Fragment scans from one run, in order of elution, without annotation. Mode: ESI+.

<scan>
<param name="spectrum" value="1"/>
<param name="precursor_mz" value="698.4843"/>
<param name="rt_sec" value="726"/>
<productMz>173.1521 698.4853</productMz>
<I>8.0 100.0</I>
</scan>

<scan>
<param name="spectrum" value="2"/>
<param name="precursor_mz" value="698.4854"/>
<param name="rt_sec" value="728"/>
<productMz>173.1554 698.4871</productMz>
<I>8.1 100.0</I>
</scan>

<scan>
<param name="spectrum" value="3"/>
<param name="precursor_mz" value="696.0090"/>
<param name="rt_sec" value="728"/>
<productMz>117.0905 173.1529 185.1323 214.1562 231.1943 233.1750 371.2354 429.2869 487.3315</productMz>
<I>26.7 100.0 53.1 24.0 31.6 21.3 19.0 28.7 26.9</I>
</scan>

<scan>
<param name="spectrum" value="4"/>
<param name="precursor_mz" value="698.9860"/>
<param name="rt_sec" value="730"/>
<productMz>115.1138 173.1530 174.1609 185.1326 231.1939 698.9854</productMz>
<I>5.1 6.0 4.8 5.6 6.3 100.0</I>
</scan>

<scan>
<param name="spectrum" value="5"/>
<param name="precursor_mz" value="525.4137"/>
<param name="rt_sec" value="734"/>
<productMz>451.3787 452.3756 525.4133</productMz>
<I>11.2 2.5 100.0</I>
</scan>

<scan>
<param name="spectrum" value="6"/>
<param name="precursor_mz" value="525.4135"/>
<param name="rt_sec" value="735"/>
<productMz>393.3307 394.3356 451.3776 452.3790 453.3852 525.4128</productMz>
<I>2.3 1.9 13.6 3.7 1.2 100.0</I>
</scan>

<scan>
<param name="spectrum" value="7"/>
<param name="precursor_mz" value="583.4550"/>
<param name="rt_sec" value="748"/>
<productMz>451.3701 509.4220 510.4270 583.4545</productMz>
<I>3.4 11.0 4.3 100.0</I>
</scan>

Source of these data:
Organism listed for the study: Homo sapiens
MS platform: maXis
Health: no asthma
Material: child mattress dust
Title: Mattress Dust
Accession: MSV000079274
